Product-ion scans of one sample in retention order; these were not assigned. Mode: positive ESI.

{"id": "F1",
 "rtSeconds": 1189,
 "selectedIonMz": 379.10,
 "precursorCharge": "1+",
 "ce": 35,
 "peaks": {"217.09": 10000, "361.33": 7930, "185.18": 6616, "346.20": 4719, "360.36": 4431, "209.22": 2478, "333.23": 2264, "208.17": 2137, "297.38": 1921, "289.12": 1785, "347.20": 1588, "315.37": 1534, "233.21": 1447, "130.12": 1442, "343.19": 1415, "370.01": 1404, "335.22": 1160, "362.25": 1101}}

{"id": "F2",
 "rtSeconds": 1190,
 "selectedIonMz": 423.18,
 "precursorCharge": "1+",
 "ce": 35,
 "peaks": {"293.19": 10000, "405.24": 3716, "197.09": 1731, "377.15": 1071, "378.24": 909, "414.00": 597, "379.22": 577, "404.55": 504, "275.21": 405, "391.27": 314}}

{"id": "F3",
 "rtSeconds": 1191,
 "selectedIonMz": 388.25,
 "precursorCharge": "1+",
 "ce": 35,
 "peaks": {"371.29": 10000, "370.24": 1029, "342.15": 976, "345.20": 357, "344.21": 315}}

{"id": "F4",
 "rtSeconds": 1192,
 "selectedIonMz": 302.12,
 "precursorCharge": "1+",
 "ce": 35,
 "peaks": {"140.09": 10000, "163.04": 4551, "284.05": 3958, "145.04": 2312, "182.11": 1713, "266.00": 1321, "206.08": 1173, "126.99": 1150, "283.41": 658, "248.20": 461, "108.97": 378}}

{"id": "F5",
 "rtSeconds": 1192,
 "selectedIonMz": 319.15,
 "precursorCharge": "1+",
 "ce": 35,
 "peaks": {"302.05": 10000, "301.34": 2319}}

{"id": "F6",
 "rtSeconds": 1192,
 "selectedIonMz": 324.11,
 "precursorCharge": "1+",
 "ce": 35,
 "peaks": {"260.64": 10000, "259.74": 8984, "306.29": 6094, "305.25": 5835, "261.27": 2805, "279.25": 2795, "278.35": 2140, "251.63": 1808, "282.24": 1702, "152.96": 1582, "263.99": 1439, "324.28": 1356, "314.57": 1277, "292.21": 1151, "283.01": 1125, "277.27": 1110, "185.15": 1013, "280.28": 1000}}

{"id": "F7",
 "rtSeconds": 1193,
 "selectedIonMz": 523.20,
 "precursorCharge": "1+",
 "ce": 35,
 "peaks": {"491.19": 10000, "352.12": 4414, "270.14": 815, "320.22": 598, "381.19": 428, "459.15": 383}}

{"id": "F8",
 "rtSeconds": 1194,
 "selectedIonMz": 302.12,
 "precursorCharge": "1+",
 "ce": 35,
 "peaks": {"140.08": 10000, "162.95": 4658, "284.05": 4343, "145.01": 2465, "182.10": 2108, "206.08": 1309, "266.17": 1202, "127.04": 1097, "283.44": 764, "248.19": 482, "109.03": 407, "265.47": 373}}

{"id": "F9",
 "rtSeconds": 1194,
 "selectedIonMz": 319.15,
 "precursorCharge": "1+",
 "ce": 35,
 "peaks": {"302.00": 10000, "301.38": 2537}}

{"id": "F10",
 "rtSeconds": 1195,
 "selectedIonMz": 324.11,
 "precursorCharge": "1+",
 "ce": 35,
 "peaks": {"260.66": 10000, "259.76": 7607, "306.18": 3755, "305.10": 3572, "279.12": 1908, "314.78": 1512, "263.59": 1368, "153.10": 1284, "261.26": 1197, "282.36": 1191, "232.82": 1089, "309.44": 888, "225.36": 826, "283.07": 757, "307.19": 729, "222.18": 660, "185.06": 653, "278.17": 651}}

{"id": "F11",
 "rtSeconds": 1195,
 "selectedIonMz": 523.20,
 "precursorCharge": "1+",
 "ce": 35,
 "peaks": {"491.18": 10000, "352.16": 4604, "270.29": 821, "320.20": 634, "381.22": 401, "459.23": 336}}

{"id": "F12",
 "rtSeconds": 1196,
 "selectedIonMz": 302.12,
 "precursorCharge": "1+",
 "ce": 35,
 "peaks": {"140.09": 10000, "284.04": 5776, "162.95": 4448, "145.02": 2554, "182.10": 1779, "265.95": 1371, "206.25": 1193, "127.04": 956, "283.39": 928, "248.09": 648, "109.06": 376, "97.04": 365}}

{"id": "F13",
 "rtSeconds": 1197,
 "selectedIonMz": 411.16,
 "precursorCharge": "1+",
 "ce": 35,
 "peaks": {"249.24": 10000, "393.26": 2334, "291.26": 1531, "351.20": 793, "367.24": 689, "321.31": 654, "231.22": 524, "392.40": 428, "379.17": 368, "203.14": 316}}

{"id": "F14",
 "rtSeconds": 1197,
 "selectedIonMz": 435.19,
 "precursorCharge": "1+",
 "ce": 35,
 "peaks": {"303.22": 10000, "227.17": 5674, "417.19": 3752, "308.97": 2454, "416.55": 1393, "391.21": 1294, "353.30": 1261, "371.14": 1240, "273.05": 1130, "310.01": 1002, "209.19": 978, "228.21": 922, "399.03": 916, "389.14": 730, "372.28": 703, "418.18": 682, "191.23": 564, "164.08": 469}}

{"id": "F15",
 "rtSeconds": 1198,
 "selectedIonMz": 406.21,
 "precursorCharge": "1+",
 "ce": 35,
 "peaks": {"227.17": 10000, "388.81": 1464, "209.14": 321}}

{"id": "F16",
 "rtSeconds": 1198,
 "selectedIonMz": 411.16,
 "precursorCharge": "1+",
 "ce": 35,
 "peaks": {"249.17": 10000, "393.25": 3440, "291.27": 1848, "367.16": 1631, "351.14": 1135, "231.24": 796, "392.49": 720, "353.20": 631, "321.26": 622, "203.18": 606, "365.04": 562, "394.37": 472, "279.11": 457, "401.70": 423, "317.34": 384, "329.31": 370, "395.60": 342, "379.23": 310}}

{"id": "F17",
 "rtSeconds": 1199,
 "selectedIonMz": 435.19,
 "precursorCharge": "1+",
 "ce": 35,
 "peaks": {"303.26": 10000, "309.02": 6309, "416.98": 4500, "310.18": 3201, "227.12": 2896, "272.84": 2649, "417.87": 2496, "416.19": 1627, "391.28": 1519, "255.18": 1316, "274.03": 1216, "129.02": 1176, "399.06": 1163, "164.07": 1089, "372.25": 1023, "371.14": 878, "165.03": 825, "254.25": 812}}

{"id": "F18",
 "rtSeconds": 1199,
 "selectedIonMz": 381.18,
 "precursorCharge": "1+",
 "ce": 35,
 "peaks": {"362.95": 10000, "345.12": 2249, "249.12": 2026, "173.11": 1061, "198.19": 970, "334.90": 911, "317.14": 907, "364.25": 718, "321.26": 688, "299.23": 671, "372.36": 621, "307.55": 522, "231.09": 479, "248.45": 467, "327.14": 461, "339.79": 400, "330.90": 381, "365.18": 377}}

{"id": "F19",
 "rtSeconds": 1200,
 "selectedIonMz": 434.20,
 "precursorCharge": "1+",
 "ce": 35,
 "peaks": {"308.98": 10000, "272.95": 4070, "416.83": 3811, "254.75": 2113, "164.09": 1584, "128.93": 1272, "371.22": 681, "164.97": 630, "303.30": 522, "147.00": 507, "288.18": 506, "398.83": 441, "227.23": 441, "372.34": 437, "272.18": 420, "242.86": 406, "146.33": 380, "415.40": 329}}

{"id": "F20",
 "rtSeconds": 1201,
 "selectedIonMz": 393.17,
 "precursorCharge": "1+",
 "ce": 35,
 "peaks": {"361.05": 10000, "375.19": 6123, "344.15": 4321, "208.11": 2771, "186.14": 1875, "343.42": 1577, "357.15": 557, "376.21": 497, "154.11": 481, "122.08": 331, "180.17": 302}}

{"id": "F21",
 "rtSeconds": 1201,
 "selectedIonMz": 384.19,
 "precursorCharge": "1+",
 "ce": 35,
 "peaks": {"366.80": 10000, "249.08": 1528, "316.87": 1056, "334.82": 1041, "366.03": 782, "365.17": 635}}

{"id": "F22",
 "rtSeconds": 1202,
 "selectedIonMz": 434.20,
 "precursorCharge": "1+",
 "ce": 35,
 "peaks": {"309.07": 10000, "417.04": 5664, "310.06": 5430, "273.03": 3767, "417.90": 3530, "273.89": 3396, "303.26": 3291, "163.96": 2213, "255.23": 2098, "416.36": 2070, "399.09": 1948, "371.11": 1851, "254.43": 1410, "129.04": 1385, "308.34": 1350, "227.14": 1296, "272.42": 1296, "289.06": 1172}}

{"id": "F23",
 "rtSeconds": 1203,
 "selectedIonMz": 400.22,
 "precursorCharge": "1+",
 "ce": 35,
 "peaks": {"295.01": 10000, "251.08": 4578, "259.06": 4268, "382.78": 2849, "162.99": 1794, "250.46": 1292, "276.99": 1248, "145.06": 930, "241.11": 648, "216.94": 625, "381.43": 597, "346.81": 428, "127.11": 385, "220.86": 380}}

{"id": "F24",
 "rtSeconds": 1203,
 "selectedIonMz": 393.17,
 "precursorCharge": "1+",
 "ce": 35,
 "peaks": {"361.17": 10000, "375.22": 6504, "344.17": 4255, "208.16": 2549, "186.13": 2078, "343.42": 1708, "357.24": 891, "374.52": 762, "329.18": 570, "213.03": 475, "149.11": 471, "154.16": 416, "121.95": 364, "376.22": 349}}

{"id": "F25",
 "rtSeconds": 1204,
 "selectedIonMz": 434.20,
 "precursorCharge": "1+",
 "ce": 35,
 "peaks": {"308.99": 10000, "417.04": 7070, "310.11": 5820, "273.10": 3838, "417.92": 3347, "254.93": 2676, "273.94": 2411, "398.95": 2281, "416.12": 1969, "248.96": 1881, "129.16": 1853, "371.13": 1517, "353.19": 1504, "164.07": 1488, "272.49": 1455, "303.30": 1416, "389.06": 1364, "165.01": 1270}}

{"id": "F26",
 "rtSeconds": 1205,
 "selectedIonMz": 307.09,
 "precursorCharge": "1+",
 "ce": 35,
 "peaks": {"289.07": 10000, "261.11": 1975, "245.13": 337}}

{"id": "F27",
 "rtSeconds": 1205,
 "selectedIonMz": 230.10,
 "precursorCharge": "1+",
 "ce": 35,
 "peaks": {"130.01": 10000, "212.06": 4319, "82.99": 3972, "101.99": 1160, "148.15": 536, "84.07": 529}}

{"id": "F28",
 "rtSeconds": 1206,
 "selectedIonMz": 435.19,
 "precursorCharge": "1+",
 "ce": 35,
 "peaks": {"417.21": 10000, "209.25": 6079, "308.95": 5708, "371.18": 4216, "310.07": 4023, "389.13": 3159, "416.38": 3079, "164.10": 2593, "353.23": 2522, "227.14": 2350, "399.04": 2191, "248.98": 2190, "372.34": 2050, "210.25": 1847, "151.09": 1831, "272.35": 1749, "391.09": 1733, "273.10": 1722}}

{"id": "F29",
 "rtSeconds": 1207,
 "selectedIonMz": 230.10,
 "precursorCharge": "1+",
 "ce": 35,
 "peaks": {"130.06": 10000, "212.04": 4504, "82.99": 3918, "102.07": 1013, "148.16": 560, "84.09": 503}}

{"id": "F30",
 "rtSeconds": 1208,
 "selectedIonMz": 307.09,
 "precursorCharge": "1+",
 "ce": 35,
 "peaks": {"289.08": 10000, "261.13": 2534, "290.09": 1097, "262.11": 370, "175.22": 347, "245.27": 318, "203.20": 301}}

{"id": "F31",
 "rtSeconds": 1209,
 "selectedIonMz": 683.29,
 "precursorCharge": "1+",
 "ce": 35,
 "peaks": {"665.28": 10000, "651.25": 4570, "633.20": 3486, "647.26": 2458, "664.58": 1702, "615.19": 1015, "313.15": 859, "629.39": 837, "303.28": 671, "607.23": 670, "345.20": 625, "512.31": 567, "650.61": 465, "363.14": 436, "321.35": 420, "331.16": 356, "339.28": 350}}

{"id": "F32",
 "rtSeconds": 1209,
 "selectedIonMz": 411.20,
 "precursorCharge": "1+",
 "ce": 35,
 "peaks": {"393.23": 10000, "203.04": 7515, "355.23": 6899, "249.20": 4993, "327.26": 4446, "201.12": 2124, "367.26": 1289, "351.41": 1113, "353.32": 986, "185.07": 757, "291.34": 693, "349.31": 541, "230.72": 453, "231.34": 452, "175.20": 414, "320.81": 396, "394.42": 389, "306.41": 380}}

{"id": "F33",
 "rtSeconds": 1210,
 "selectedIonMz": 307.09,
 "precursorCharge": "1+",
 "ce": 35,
 "peaks": {"289.06": 10000, "261.14": 2600, "175.18": 350}}

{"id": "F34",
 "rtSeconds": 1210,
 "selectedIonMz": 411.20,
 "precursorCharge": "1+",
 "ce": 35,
 "peaks": {"393.36": 10000, "203.16": 9312, "355.31": 8174, "249.31": 6553, "327.21": 3982, "201.13": 2484, "231.22": 2189, "351.14": 1594, "185.13": 1465, "367.24": 1387, "291.27": 1113, "353.28": 656, "175.19": 570, "394.60": 498, "309.06": 444, "233.32": 417, "255.43": 390, "322.32": 385}}

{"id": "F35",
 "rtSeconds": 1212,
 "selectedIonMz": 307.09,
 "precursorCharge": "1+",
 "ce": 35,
 "peaks": {"289.09": 10000, "261.20": 2372, "175.18": 385, "245.16": 312}}

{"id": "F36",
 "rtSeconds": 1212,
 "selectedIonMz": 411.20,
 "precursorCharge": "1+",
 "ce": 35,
 "peaks": {"393.34": 10000, "203.12": 9399, "355.22": 7480, "249.25": 6470, "327.32": 4990, "201.02": 2634, "231.27": 2120, "351.30": 1285, "185.03": 1173, "291.29": 1115, "175.17": 1037, "353.30": 914, "233.10": 491, "321.38": 486, "374.94": 453, "367.37": 429, "402.38": 403, "347.20": 344}}

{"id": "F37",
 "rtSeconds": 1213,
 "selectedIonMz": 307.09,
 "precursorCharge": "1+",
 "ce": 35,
 "peaks": {"289.06": 10000, "261.12": 2380, "175.23": 310}}

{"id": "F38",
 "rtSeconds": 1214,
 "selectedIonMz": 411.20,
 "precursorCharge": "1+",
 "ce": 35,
 "peaks": {"393.34": 10000, "203.13": 7798, "355.28": 6924, "249.25": 5156, "327.39": 3679, "201.17": 1694, "353.37": 1415, "185.16": 1024, "321.34": 837, "367.36": 825, "231.32": 661, "291.22": 598, "351.22": 553, "213.23": 516, "365.28": 484, "395.12": 445, "175.18": 392, "366.35": 370}}

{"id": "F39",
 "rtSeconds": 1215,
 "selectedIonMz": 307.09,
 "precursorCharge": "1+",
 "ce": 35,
 "peaks": {"289.07": 10000, "261.13": 2651, "175.26": 367}}

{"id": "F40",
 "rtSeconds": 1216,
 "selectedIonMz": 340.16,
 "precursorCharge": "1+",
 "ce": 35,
 "peaks": {"304.96": 10000, "231.01": 2615, "287.16": 1940, "249.11": 1632, "304.34": 1045, "127.03": 471, "104.93": 400, "248.44": 328}}

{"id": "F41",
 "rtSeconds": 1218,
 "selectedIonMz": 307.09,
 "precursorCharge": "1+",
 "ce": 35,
 "peaks": {"289.12": 10000, "261.22": 2805, "175.14": 406}}

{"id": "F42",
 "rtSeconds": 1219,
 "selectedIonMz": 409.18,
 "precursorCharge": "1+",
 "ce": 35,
 "peaks": {"365.15": 10000, "203.17": 9819, "391.34": 4224, "345.22": 4033, "247.21": 3062, "201.12": 3040, "289.04": 2416, "363.14": 2167, "185.08": 1923, "349.24": 1161, "346.38": 1141, "229.18": 1133, "393.48": 972, "323.34": 884, "347.23": 811, "318.90": 674, "230.23": 659, "371.23": 638}}

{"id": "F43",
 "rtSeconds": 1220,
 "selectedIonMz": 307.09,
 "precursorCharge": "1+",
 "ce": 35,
 "peaks": {"289.07": 10000, "261.10": 2751, "175.16": 443, "203.14": 337}}

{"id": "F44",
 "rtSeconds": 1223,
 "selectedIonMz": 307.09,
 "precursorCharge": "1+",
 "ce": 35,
 "peaks": {"290.07": 10000, "262.12": 2452, "261.39": 410}}

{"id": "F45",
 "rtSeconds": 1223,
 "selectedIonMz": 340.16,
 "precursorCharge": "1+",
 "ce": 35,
 "peaks": {"304.99": 10000, "230.99": 2637, "248.98": 2023, "286.96": 1929, "304.35": 1409, "322.37": 1252, "104.98": 590, "321.27": 583, "126.99": 393, "295.15": 355, "248.21": 342}}

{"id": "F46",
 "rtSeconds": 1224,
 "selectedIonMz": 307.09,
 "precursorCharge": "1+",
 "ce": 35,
 "peaks": {"289.04": 10000, "261.10": 2942, "290.12": 1462, "175.14": 484, "262.12": 440, "245.23": 309}}

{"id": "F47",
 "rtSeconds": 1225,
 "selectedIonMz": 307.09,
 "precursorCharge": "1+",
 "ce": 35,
 "peaks": {"290.11": 10000, "262.11": 2864}}

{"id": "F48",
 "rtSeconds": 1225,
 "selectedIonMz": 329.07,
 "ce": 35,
 "peaks": {"285.14": 10000}}

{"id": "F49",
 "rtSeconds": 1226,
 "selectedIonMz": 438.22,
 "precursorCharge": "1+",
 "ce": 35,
 "peaks": {"361.18": 10000, "393.12": 714, "392.29": 354}}

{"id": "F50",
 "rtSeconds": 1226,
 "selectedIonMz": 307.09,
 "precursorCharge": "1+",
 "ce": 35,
 "peaks": {"289.09": 10000, "261.12": 3064, "290.14": 1354, "175.15": 442, "262.13": 374, "203.12": 326}}

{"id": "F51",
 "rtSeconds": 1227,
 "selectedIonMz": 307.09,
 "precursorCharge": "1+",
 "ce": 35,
 "peaks": {"290.09": 10000, "262.11": 2355, "261.36": 405}}

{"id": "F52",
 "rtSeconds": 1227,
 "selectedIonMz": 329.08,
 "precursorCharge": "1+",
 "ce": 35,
 "peaks": {"285.17": 10000}}

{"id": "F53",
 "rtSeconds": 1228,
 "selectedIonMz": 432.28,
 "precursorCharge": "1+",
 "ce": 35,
 "peaks": {"415.20": 10000, "207.15": 1227, "387.02": 1212, "225.09": 731, "369.13": 569}}

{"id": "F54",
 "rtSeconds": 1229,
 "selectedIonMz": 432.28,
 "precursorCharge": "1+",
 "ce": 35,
 "peaks": {"415.26": 10000, "207.11": 1755, "386.97": 1659, "225.01": 1100, "369.32": 634, "368.57": 423, "386.21": 353, "351.27": 349}}

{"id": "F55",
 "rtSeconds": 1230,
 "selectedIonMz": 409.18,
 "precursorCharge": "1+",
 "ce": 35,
 "peaks": {"391.27": 10000, "185.05": 5991, "247.23": 4810, "377.22": 3354, "365.28": 2517, "390.55": 2296, "203.13": 2010, "345.11": 1986, "363.30": 1935, "375.24": 1492, "399.93": 1124, "346.03": 1061, "392.56": 1003, "381.24": 984, "348.77": 959, "327.15": 945, "289.33": 924, "229.24": 854}}

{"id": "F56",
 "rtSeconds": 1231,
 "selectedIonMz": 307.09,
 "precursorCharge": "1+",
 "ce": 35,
 "peaks": {"289.09": 10000, "261.12": 2566, "175.12": 335, "203.12": 316}}

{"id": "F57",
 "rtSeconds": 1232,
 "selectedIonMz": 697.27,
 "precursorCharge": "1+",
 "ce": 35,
 "peaks": {"319.26": 10000, "363.22": 7939, "337.29": 7910, "301.16": 5044, "679.32": 3240, "259.10": 2139, "665.24": 1864, "345.31": 1312, "361.14": 1087, "331.14": 1072, "327.30": 992, "678.46": 961, "336.65": 927, "661.07": 839, "344.13": 770, "680.18": 660, "312.30": 479, "295.26": 422}}

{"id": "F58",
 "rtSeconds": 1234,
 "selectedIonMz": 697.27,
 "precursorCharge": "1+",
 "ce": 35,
 "peaks": {"319.19": 10000, "337.11": 8130, "363.25": 6196, "301.23": 4563, "679.31": 3391, "665.22": 2446, "661.24": 1719, "259.21": 1582, "361.04": 1312, "345.32": 1276, "331.23": 1165, "678.56": 899, "312.16": 682, "327.25": 671, "344.15": 656, "295.20": 568, "490.29": 482, "647.25": 455}}

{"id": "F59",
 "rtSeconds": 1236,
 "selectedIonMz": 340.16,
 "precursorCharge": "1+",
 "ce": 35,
 "peaks": {"249.01": 10000, "322.71": 3142, "231.08": 888, "145.04": 388}}

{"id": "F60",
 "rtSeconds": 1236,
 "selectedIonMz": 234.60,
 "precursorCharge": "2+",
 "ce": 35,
 "peaks": {"214.10": 10000, "86.02": 5142, "193.02": 1555, "217.09": 1231, "216.19": 986, "179.24": 975, "211.08": 728, "223.00": 581, "222.06": 558, "225.29": 409, "193.92": 395}}

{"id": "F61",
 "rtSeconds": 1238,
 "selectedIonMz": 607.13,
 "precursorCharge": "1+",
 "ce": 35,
 "peaks": {"255.16": 10000, "256.20": 1442, "431.12": 1138, "559.95": 446}}

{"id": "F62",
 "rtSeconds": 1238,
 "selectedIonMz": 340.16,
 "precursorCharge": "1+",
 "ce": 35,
 "peaks": {"248.97": 10000, "322.69": 2656, "231.07": 803, "145.08": 306}}

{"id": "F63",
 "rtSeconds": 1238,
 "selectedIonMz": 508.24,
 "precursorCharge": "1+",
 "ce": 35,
 "peaks": {"436.98": 10000, "455.07": 8706, "490.28": 8589, "191.17": 6094, "207.11": 6030, "419.10": 2878, "189.22": 1698, "489.65": 1255, "173.29": 844, "225.15": 728, "473.31": 724, "401.12": 716, "249.07": 705, "472.51": 657, "231.16": 537, "393.28": 368}}

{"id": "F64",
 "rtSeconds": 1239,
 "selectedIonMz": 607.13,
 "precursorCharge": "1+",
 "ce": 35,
 "peaks": {"255.24": 10000, "256.19": 1506, "431.17": 851}}

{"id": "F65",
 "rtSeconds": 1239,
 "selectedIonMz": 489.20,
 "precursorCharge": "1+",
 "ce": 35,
 "peaks": {"471.27": 10000, "241.18": 2284, "223.27": 490, "309.24": 463, "183.15": 357}}

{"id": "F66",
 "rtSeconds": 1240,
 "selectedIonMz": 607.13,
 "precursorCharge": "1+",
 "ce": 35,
 "peaks": {"255.15": 10000, "256.15": 1322, "431.19": 1002}}

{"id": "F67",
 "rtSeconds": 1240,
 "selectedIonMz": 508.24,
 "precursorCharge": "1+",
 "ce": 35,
 "peaks": {"490.07": 10000, "437.27": 8071, "455.23": 7593, "191.21": 6797, "207.22": 5015, "419.09": 2910, "436.60": 2333, "189.17": 1558, "454.57": 1537, "473.22": 1023, "249.05": 1012, "173.12": 920, "225.23": 765, "401.23": 500, "231.14": 496, "273.30": 486, "472.57": 410, "224.43": 402}}

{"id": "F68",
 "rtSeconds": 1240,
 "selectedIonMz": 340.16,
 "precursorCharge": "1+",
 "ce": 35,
 "peaks": {"248.97": 10000, "322.72": 2808, "231.13": 806, "321.40": 381}}

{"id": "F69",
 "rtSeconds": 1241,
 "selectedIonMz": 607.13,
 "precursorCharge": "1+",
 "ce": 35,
 "peaks": {"255.13": 10000, "256.12": 2029, "431.15": 1019, "432.26": 365}}

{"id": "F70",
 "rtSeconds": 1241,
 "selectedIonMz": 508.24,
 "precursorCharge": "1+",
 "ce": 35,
 "peaks": {"491.16": 10000, "490.43": 5024, "456.06": 4888, "438.19": 4854, "207.17": 3735, "191.14": 3474, "454.98": 2988, "208.24": 2542, "192.14": 2507, "437.30": 2415, "420.06": 1471, "500.16": 1434, "492.14": 1411, "463.17": 1313, "473.38": 1272, "472.63": 1155, "189.10": 915, "447.25": 776}}

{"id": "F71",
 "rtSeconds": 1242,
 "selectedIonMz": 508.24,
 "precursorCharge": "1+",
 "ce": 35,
 "peaks": {"437.05": 10000, "455.26": 8945, "191.16": 7754, "490.13": 7710, "207.19": 6128, "419.26": 2571, "189.18": 1569, "454.57": 1342, "249.11": 1049, "225.27": 948, "173.16": 895, "489.42": 848, "473.04": 755, "231.11": 493, "401.19": 420, "491.22": 365, "418.61": 358, "149.11": 336}}

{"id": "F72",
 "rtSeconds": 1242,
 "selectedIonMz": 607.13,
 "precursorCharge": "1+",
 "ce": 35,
 "peaks": {"255.14": 10000, "431.15": 1199}}

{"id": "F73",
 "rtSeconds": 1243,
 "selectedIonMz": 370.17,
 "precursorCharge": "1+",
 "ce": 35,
 "peaks": {"335.16": 10000, "352.77": 6636, "177.03": 1381, "351.48": 482, "352.11": 454}}

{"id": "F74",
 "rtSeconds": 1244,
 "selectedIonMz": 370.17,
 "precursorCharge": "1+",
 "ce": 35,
 "peaks": {"335.25": 10000, "352.77": 7168, "177.06": 1192, "351.44": 571, "352.10": 421}}

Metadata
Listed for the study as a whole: Medicago truncatula, blank sample
Acquired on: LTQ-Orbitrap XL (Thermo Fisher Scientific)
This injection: cultivar: Jemalong A17; organism: Medicago truncatula; treatment: Unlabeled; tissue: shoot
Study: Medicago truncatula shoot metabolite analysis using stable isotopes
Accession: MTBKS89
